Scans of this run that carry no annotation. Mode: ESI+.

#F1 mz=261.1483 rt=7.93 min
m/e       int [%]
===================
98.9769   100
140.0043  49
141.0420  12
141.0563  49
158.9964  52
200.9775  15
201.0195  44
201.0635  87

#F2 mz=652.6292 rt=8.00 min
m/e       int [%]
===================
59.0648   5
184.0672  1
250.2424  1
261.1193  2
262.1300  2
263.2345  4
297.2787  2
337.2734  4
355.2851  5
355.3096  9
379.2848  3
407.3212  1
519.4536  5
553.5452  1
565.3931  3
575.5257  5
617.5475  17
617.5753  2
617.6226  3
634.6262  19
635.5593  7
652.6259  100

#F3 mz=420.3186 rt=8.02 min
m/e       int [%]
===================
88.1121   3
149.0202  4
149.0318  2
162.9455  7
184.0731  3
222.0210  7
252.9870  3
264.2669  8
266.9656  3
284.9811  2
295.0083  2
297.0002  2
297.0141  2
301.1974  3
313.0046  17
320.1980  2
325.0428  20
343.0508  3
355.0776  3
402.1500  7
411.3085  16
420.3184  100

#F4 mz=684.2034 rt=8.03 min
m/e       int [%]
===================
147.0657  2
207.0318  3
221.0847  6
266.9999  2
281.0508  3
295.1036  2
341.0188  21
355.0706  12
400.9861  3
429.0886  31
684.2017  100

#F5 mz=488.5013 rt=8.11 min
m/e       int [%]
===================
57.0766   4
88.1103   10
89.0608   16
98.0989   4
102.1251  3
107.0693  22
121.0648  9
133.0826  5
135.0771  3
165.0907  15
191.1081  5
233.2048  12
277.2162  15
289.2798  8
359.2077  51
405.2088  12
430.3711  14
471.3275  65
471.3475  25
471.4784  19
488.5040  100

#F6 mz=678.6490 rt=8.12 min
m/e       int [%]
===================
59.0633   8
88.1127   3
102.1330  1
280.2678  13
293.1745  4
339.2941  8
369.3519  2
379.2745  3
396.3283  1
413.2677  2
440.4330  2
580.5312  22
580.5793  3
602.5798  3
614.5940  1
619.1565  6
642.5992  6
643.5361  4
660.6327  6
661.4604  9
668.5889  7
678.6480  100

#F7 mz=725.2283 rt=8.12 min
m/e       int [%]
===================
59.0635   18
335.1275  38
413.2720  35
725.2316  100

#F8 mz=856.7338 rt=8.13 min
m/e       int [%]
===================
184.0707  8
300.2875  4
502.3328  3
513.2267  3
673.5187  39
676.6541  32
694.6693  65
761.4991  25
761.5308  9
773.5410  26
780.6578  4
791.5540  23
796.5532  15
797.5016  42
797.5394  19
821.6132  10
823.6537  6
823.6819  3
824.6401  10
838.7148  13
853.9301  3
856.7255  100

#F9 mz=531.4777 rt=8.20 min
m/e       int [%]
===================
107.0528  26
141.1408  4
149.0592  65
163.1133  10
167.0705  33
205.1321  15
260.1795  7
419.3518  100
475.4142  100

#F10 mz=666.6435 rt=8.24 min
m/e       int [%]
===================
264.2689  2
282.2767  3
300.2924  2
311.2948  7
337.2738  6
369.3383  7
427.3227  1
498.2662  1
630.6262  3
631.5573  14
648.6256  27
649.5489  1
649.5737  1
666.6365  100

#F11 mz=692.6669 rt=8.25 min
m/e       int [%]
===================
59.0636   8
88.1115   1
100.1137  1
184.0685  1
309.2780  1
310.3065  1
327.3427  1
369.3405  1
370.3578  1
371.3431  2
413.2698  1
418.3310  3
427.3237  3
593.5921  6
634.6052  2
657.5565  2
674.6417  9
692.6650  100

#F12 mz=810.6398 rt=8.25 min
m/e       int [%]
===================
184.0729  97
627.5282  4
669.6163  100
751.5195  6

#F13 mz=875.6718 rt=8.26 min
m/e       int [%]
===================
184.0734  14
788.6101  9
816.7018  12
817.7056  100
837.6873  11
845.6583  10
875.6708  73

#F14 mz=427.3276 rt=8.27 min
m/e       int [%]
===================
59.0636   1
67.0530   2
88.1144   1
162.9467  15
184.0746  3
185.1173  7
222.0222  7
262.9784  4
264.2664  6
264.2824  3
406.3329  6
412.3358  1
418.3200  23
427.3279  100

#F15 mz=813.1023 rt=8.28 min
m/e       int [%]
===================
264.2691  34
614.6268  15
632.6321  48
650.6460  7
794.6875  100
795.6888  5

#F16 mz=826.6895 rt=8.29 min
m/e       int [%]
===================
184.0731  24
654.6179  11
778.6084  28
815.6995  100

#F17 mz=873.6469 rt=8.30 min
m/e       int [%]
===================
184.0730  14
815.6990  100

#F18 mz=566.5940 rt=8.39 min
m/e       int [%]
===================
59.0632   11
88.1144   4
102.1301  2
175.1435  3
176.1496  1
254.2775  1
264.2698  2
265.2711  1
311.2956  2
476.3058  9
476.3338  1
506.3123  1
506.3265  1
531.4848  1
531.5229  2
531.5468  2
536.3294  1
548.5430  4
549.3975  1
549.5254  6
549.5577  15
566.5973  100

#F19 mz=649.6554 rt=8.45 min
m/e       int [%]
===================
264.2698  25
265.2731  19
613.6116  13
631.6229  100

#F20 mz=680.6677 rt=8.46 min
m/e       int [%]
===================
59.0631   9
495.2649  7
551.3306  11
604.6050  3
607.3894  14
663.4529  44
680.6665  100

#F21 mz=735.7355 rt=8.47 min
m/e       int [%]
===================
88.1133   25
184.0741  1
264.2686  4
630.6144  16
648.6249  6
733.3875  1
735.7322  100

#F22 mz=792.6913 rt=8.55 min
m/e       int [%]
===================
88.1126   100
102.1270  5
143.1173  6
184.0723  24
387.2965  5
476.3074  4
491.3721  22
493.3857  24
495.4197  10
519.4066  14
577.5196  7
603.5322  26
607.5550  6
641.5462  8
651.5358  7
668.6191  5
671.6206  6
691.6311  9
734.5819  6
757.6187  7
775.6354  7
790.1867  6

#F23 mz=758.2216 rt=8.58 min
m/e       int [%]
===================
147.0655  2
207.0320  2
221.0843  4
267.0001  1
281.0516  19
295.1035  1
326.9668  2
341.0186  9
355.0707  6
415.0378  6
429.0890  10
503.1080  15
758.2226  100

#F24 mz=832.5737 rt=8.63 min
m/e       int [%]
===================
184.0734  9
185.0751  2
186.0795  2
414.2684  1
649.5192  10
658.6101  1
772.5466  2
772.5685  1
772.6158  2
773.5101  12
797.6907  1
815.6758  1
829.7008  1
832.5826  100

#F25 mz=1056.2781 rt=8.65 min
m/e       int [%]
===================
223.0618  1
266.9976  1
281.0510  2
297.0833  1
341.0212  3
355.0710  10
371.1007  13
415.0416  1
429.0862  5
445.1192  9
503.1037  1
519.1428  2
1052.8837 1
1056.2778 100

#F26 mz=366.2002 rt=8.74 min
m/e       int [%]
===================
88.1133   39
201.0462  13
279.0934  100
366.1977  31

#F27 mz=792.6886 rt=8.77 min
m/e       int [%]
===================
88.1129   76
184.0729  4
310.3126  9
385.2735  8
732.5514  4
792.6808  100

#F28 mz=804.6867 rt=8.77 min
m/e       int [%]
===================
184.0742  6
413.2652  100
414.2699  99
621.4777  6
745.4780  10
804.6857  85

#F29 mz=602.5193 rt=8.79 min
m/e       int [%]
===================
88.1132   100
133.0864  9
177.1115  6
212.1157  19
314.2767  6
315.2746  4
384.3214  5
385.3211  4
415.2600  8
416.2679  14
417.2611  19
567.5605  7
567.5800  6
585.4390  7
585.5883  10

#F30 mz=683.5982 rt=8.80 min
m/e       int [%]
===================
264.2686  5
283.2821  4
383.3136  8
384.3175  11
409.3343  7
410.3378  9
466.4012  6
522.4505  5
578.5226  9
638.6458  5
647.6539  8
665.6638  100
666.4639  5
683.6033  61

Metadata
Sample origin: Rattus norvegicus
Sample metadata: strain: low capacity runner (LCR); treatment: untrained control; sex: Male; method: RP LC-QTOF; time: 4 week of age; material: plasma
Title: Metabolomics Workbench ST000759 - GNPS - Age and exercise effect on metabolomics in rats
